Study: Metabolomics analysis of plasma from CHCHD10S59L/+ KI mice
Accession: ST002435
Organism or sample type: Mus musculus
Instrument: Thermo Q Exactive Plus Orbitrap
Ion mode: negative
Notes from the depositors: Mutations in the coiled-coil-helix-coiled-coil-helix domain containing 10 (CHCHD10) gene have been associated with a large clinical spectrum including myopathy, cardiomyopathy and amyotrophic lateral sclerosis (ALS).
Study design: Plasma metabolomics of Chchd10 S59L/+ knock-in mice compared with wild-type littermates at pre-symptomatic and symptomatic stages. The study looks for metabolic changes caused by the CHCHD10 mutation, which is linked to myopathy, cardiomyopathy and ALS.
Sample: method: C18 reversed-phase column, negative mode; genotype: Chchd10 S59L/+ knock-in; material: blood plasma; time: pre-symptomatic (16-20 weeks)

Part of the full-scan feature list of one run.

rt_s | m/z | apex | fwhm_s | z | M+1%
673 | 387.242 | 2.6e5 | 4 | - | -
674 | 118.926 | 3.4e5 | 8 | - | -
674 | 329.177 | 2.0e5 | 3 | - | -
674 | 146.960 | 5.3e5 | 21 | - | -
674 | 257.176 | 2.7e5 | 3 | - | -
674 | 393.229 | 2.4e5 | 3 | - | -
675 | 488.239 | 3.5e5 | 5 | 1 | 24
675 | 452.278 | 2.4e5 | 6 | 1 | 25
675 | 372.240 | 6.4e5 | 14 | - | -
675 | 410.222 | 4.1e5 | 3 | 1 | 33
675 | 241.145 | 2.1e5 | 8 | - | -
676 | 399.203 | 5.8e5 | 3 | 1 | 23
676 | 211.134 | 5.4e5 | 5 | - | -
676 | 393.240 | 3.4e5 | 5 | 1 | 30
676 | 333.169 | 3.1e5 | 5 | 1 | 24
676 | 117.918 | 7.7e5 | 31 | - | -
676 | 353.198 | 6.0e5 | 3 | - | -
676 | 259.192 | 5.3e5 | 3 | 1 | 19
676 | 185.118 | 3.7e5 | 10 | - | -
676 | 373.243 | 1.7e5 | 9 | - | -
676 | 213.149 | 7.4e5 | 4 | - | -
676 | 354.229 | 6.5e5 | 3 | 1 | 16
677 | 358.261 | 1.0e6 | 9 | - | -
677 | 341.188 | 1.8e5 | 2 | - | -
677 | 352.213 | 1.7e5 | 3 | - | -
677 | 289.203 | 3.7e5 | 3 | - | -
678 | 283.153 | 7.4e5 | 3 | 1 | 15
678 | 351.141 | 2.6e5 | 3 | 1 | 27
678 | 227.129 | 8.1e5 | 4 | 1 | 14
678 | 237.150 | 3.1e5 | 5 | - | -
678 | 363.218 | 5.2e5 | 3 | 1 | 24
678 | 426.124 | 1.7e5 | 4 | - | -
678 | 256.192 | 9.4e5 | 3 | 1 | 17
678 | 199.134 | 2.6e5 | 4 | - | -
678 | 443.156 | 2.0e5 | 3 | 1 | 21
678 | 270.172 | 2.0e5 | 3 | - | -
679 | 339.193 | 6.2e5 | 6 | 1 | 19
679 | 118.926 | 3.1e5 | 2 | - | -
679 | 662.294 | 2.1e5 | 5 | 1 | 45
679 | 154.063 | 2.2e5 | 3 | - | -
680 | 307.117 | 1.1e6 | 3 | 1 | 15
680 | 409.271 | 3.8e5 | 3 | 1 | 27
680 | 388.271 | 3.9e5 | 15 | 1 | 27
680 | 228.160 | 3.8e5 | 4 | - | -
680 | 118.926 | 3.4e5 | 2 | - | -
680 | 375.104 | 2.9e5 | 3 | - | -
681 | 359.264 | 2.1e5 | 7 | - | -
681 | 374.255 | 7.1e5 | 12 | 1 | 22
681 | 473.139 | 2.9e5 | 2 | - | -
681 | 313.202 | 1.8e5 | 6 | - | -
681 | 283.192 | 1.9e5 | 23 | - | -
682 | 399.134 | 2.0e5 | 3 | - | -
682 | 338.234 | 1.7e5 | 6 | - | -
682 | 405.151 | 6.9e5 | 4 | 1 | 26
682 | 423.135 | 8.9e5 | 3 | - | -
682 | 242.140 | 3.2e5 | 9 | - | -
682 | 376.099 | 2.9e5 | 2 | - | -
682 | 559.109 | 2.7e5 | 3 | - | -
682 | 394.104 | 1.9e5 | 2 | - | -
682 | 609.342 | 7.8e5 | 2 | 1 | 42
682 | 491.122 | 5.3e5 | 3 | 1 | 25
682 | 329.153 | 4.8e5 | 3 | 1 | 18
682 | 677.329 | 2.9e5 | 2 | 1 | 50
682 | 433.094 | 2.6e5 | 2 | - | -
682 | 419.123 | 1.8e5 | 3 | - | -
683 | 309.171 | 8.9e5 | 3 | 1 | 19
683 | 237.109 | 1.2e6 | 2 | - | -
683 | 587.360 | 1.1e6 | 2 | 1 | 41
683 | 497.139 | 1.0e6 | 3 | 1 | 25
683 | 393.102 | 7.0e5 | 3 | - | -
683 | 399.203 | 6.5e5 | 3 | - | -
683 | 351.135 | 5.1e5 | 3 | 1 | 27
683 | 367.213 | 4.3e5 | 5 | 1 | 23
683 | 341.197 | 3.5e5 | 4 | - | -
683 | 118.926 | 3.4e5 | 2 | - | -
683 | 235.134 | 2.3e5 | 2 | - | -
683 | 438.099 | 2.0e5 | 2 | 1 | 29
683 | 633.114 | 1.8e5 | 3 | - | -
683 | 259.192 | 8.8e5 | 3 | - | -
683 | 565.126 | 4.4e5 | 3 | 1 | 28
683 | 316.156 | 2.1e5 | 5 | - | -
683 | 424.138 | 2.0e5 | 3 | - | -
684 | 351.218 | 5.2e5 | 7 | 1 | 20
684 | 400.206 | 1.7e5 | 3 | - | -
684 | 359.208 | 2.0e5 | 6 | 1 | 27
684 | 118.926 | 2.6e5 | 1 | - | -
685 | 323.223 | 6.3e5 | 3 | 1 | 19
685 | 239.165 | 3.1e5 | 4 | - | -
685 | 117.918 | 7.7e5 | 14 | - | -
685 | 271.192 | 3.1e5 | 4 | - | -
685 | 179.107 | 1.7e5 | 4 | - | -
685 | 344.245 | 7.6e5 | 3 | 1 | 21
685 | 411.287 | 6.6e5 | 4 | 1 | 26
685 | 340.213 | 2.9e5 | 4 | - | -
686 | 190.928 | 4.7e5 | 61 | - | -
686 | 100.932 | 3.3e5 | 1 | - | -
686 | 292.154 | 2.6e5 | 3 | - | -
686 | 664.309 | 6.8e5 | 4 | 1 | 25
686 | 357.248 | 5.7e5 | 5 | - | -
687 | 211.134 | 6.3e5 | 4 | 1 | 18
